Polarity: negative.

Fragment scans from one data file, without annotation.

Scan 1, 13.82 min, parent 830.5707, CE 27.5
255.2326 999 / 304.2363 368 / 305.2381 350

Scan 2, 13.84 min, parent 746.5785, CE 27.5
78.9589 999 / 168.0426 540

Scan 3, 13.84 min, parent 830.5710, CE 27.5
255.2326 999 / 256.2357 568 / 304.2365 590 /
305.2382 543

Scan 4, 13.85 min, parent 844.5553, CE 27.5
61.9883 999 / 98.3354 36 / 112.9857 279

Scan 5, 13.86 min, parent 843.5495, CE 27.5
61.9883 999

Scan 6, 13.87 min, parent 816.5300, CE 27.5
112.9856 685 / 255.2323 999 / 303.2328 952

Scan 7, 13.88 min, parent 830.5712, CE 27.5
98.3342 371 / 255.2323 999 / 256.2359 390

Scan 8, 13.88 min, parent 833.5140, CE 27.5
281.2487 708 / 303.2324 999

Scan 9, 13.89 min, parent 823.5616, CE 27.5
98.3321 897 / 255.2326 843 / 303.2324 999

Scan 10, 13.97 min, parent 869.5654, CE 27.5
61.9883 577 / 98.3345 36 / 112.9857 999

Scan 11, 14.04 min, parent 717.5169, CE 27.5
253.2166 491 / 255.2333 506 / 256.2363 648 /
279.2326 700 / 280.2364 999 / 281.2394 646

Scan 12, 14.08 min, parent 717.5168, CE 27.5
255.2334 599 / 256.2354 585 / 279.2335 616 /
280.2353 999 / 281.2388 624

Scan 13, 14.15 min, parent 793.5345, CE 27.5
61.9883 999 / 255.2327 685 / 281.2483 397 /
303.2327 470

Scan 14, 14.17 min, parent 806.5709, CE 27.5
255.2332 727 / 256.2359 359 / 257.2390 338 /
279.2328 674 / 280.2361 999 / 281.2394 741 /
282.2416 328 / 303.2325 647

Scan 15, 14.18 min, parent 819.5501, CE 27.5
61.9883 999

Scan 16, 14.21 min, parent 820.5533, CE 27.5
61.9883 999 / 98.3338 33 / 269.2495 36 /
303.2336 55

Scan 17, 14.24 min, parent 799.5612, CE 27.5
98.3358 487 / 279.2327 999

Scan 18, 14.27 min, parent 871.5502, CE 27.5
61.9883 27 / 112.9857 999 / 113.9889 46

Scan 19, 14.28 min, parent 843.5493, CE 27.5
61.9883 999 / 98.3369 80

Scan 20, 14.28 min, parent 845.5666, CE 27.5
61.9883 999 / 98.3355 178 / 112.9855 174

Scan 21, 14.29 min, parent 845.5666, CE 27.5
61.9883 999 / 98.3332 107

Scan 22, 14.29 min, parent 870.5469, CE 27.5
61.9883 354 / 89.0243 64 / 112.9856 999

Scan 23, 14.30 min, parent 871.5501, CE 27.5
61.9883 32 / 98.3353 23 / 112.9857 999 /
113.9888 48

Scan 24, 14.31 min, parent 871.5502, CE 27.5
61.9883 25 / 112.9857 999 / 113.9890 41

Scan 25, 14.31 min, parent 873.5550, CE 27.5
98.3356 198 / 112.9856 999 / 114.9899 168 /
116.9286 274

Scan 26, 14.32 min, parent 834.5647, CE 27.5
78.9590 912 / 98.3346 936 / 283.2643 999

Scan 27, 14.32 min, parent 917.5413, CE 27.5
115.9208 999 / 130.9838 303 / 158.9763 644 /
159.9771 304

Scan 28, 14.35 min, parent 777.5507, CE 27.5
253.2168 999 / 254.2201 618 / 255.2326 621 /
256.2357 366 / 269.2490 548 / 270.2513 359

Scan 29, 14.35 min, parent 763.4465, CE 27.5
98.3348 442 / 255.2328 999

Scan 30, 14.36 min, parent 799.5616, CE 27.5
98.3359 512 / 279.2327 999

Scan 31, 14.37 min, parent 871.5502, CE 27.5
61.9883 35 / 112.9857 999 / 113.9890 47

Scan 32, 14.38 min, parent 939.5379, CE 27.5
98.3354 50 / 112.9857 999 / 113.9889 53 /
180.9730 72

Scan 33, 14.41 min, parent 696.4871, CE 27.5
68.8834 128 / 115.9207 999 / 158.9754 436

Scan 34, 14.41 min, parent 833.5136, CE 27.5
68.8825 717 / 255.2313 999

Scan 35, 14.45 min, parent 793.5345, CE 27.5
255.2325 768 / 279.2321 999 / 280.2361 724

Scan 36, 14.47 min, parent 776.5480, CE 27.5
69.0012 160 / 78.9590 132 / 140.0118 139 /
253.2172 999 / 255.2328 464 / 269.2484 871 /
281.2481 150 / 283.2429 288 / 327.2327 319

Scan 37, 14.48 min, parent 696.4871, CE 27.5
98.3354 78 / 115.9207 999 / 158.9755 485

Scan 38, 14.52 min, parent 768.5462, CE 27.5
78.9589 119 / 255.2327 654 / 279.2324 372 /
281.2488 236 / 305.2488 999 / 306.2507 146

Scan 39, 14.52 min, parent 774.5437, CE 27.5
331.2639 999

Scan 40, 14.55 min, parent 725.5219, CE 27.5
98.3363 526 / 303.2322 687 / 304.2369 999 /
305.2389 857

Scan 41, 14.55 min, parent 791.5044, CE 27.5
78.9590 627 / 281.2485 999 / 282.2521 656 /
285.2587 271 / 303.2327 890 / 304.2359 781 /
329.2480 538 / 330.2518 593

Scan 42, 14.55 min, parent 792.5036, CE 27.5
78.9590 295 / 255.2329 999 / 279.2331 884 /
281.2481 222 / 303.2326 382 / 304.2361 412 /
329.2476 417

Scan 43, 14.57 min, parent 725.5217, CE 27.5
98.3346 465 / 303.2333 548 / 304.2359 999 /
305.2389 795

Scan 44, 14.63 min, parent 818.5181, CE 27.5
61.9882 661 / 98.3343 516 / 255.2329 480 /
305.2480 999

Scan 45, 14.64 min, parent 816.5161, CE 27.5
78.9590 233 / 140.0119 109 / 196.0377 107 /
259.2427 98 / 267.2322 131 / 269.2485 147 /
279.2326 254 / 281.2483 230 / 303.2328 999 /
309.2800 174 / 329.2481 544

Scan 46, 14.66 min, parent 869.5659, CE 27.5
61.9883 545 / 98.3359 60 / 112.9857 999

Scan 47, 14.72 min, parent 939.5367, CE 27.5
98.3371 91 / 112.9856 999 / 129.9757 92

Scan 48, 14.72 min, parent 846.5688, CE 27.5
61.9883 999 / 98.3370 57

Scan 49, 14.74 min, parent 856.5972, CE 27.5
98.3343 999 / 279.2325 783

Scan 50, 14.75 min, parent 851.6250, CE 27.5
78.9590 276 / 255.2327 999 / 256.2365 184 /
329.2484 280

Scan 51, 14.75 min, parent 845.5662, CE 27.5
61.9883 999 / 98.3348 37

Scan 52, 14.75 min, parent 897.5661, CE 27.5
98.3348 149 / 112.9856 999

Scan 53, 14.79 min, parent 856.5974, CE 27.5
98.3341 862 / 279.2326 699 / 280.2360 738 /
306.2513 999

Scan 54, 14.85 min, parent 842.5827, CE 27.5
329.2492 999

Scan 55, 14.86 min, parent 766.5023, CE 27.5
59.0137 27 / 78.9590 130 / 140.0119 102 /
196.0378 64 / 255.2328 862 / 255.2601 33 /
279.2329 179 / 281.2484 71 / 287.2740 38 /
303.2319 45 / 305.2485 145 / 331.2639 999 /
452.2783 45

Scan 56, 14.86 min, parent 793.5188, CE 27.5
281.2493 999 / 282.2517 841 / 331.2643 765

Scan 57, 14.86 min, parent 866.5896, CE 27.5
98.3339 999 / 303.2322 843

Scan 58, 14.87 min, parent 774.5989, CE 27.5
59.0137 357 / 71.0137 301 / 78.9590 288 /
89.0244 355 / 101.0243 278 / 303.2328 999 /
329.2482 726

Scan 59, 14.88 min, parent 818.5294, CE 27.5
61.9881 446 / 98.3346 453 / 303.2335 999 /
305.2483 505

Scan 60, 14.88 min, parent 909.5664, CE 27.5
98.3348 133 / 112.9857 999
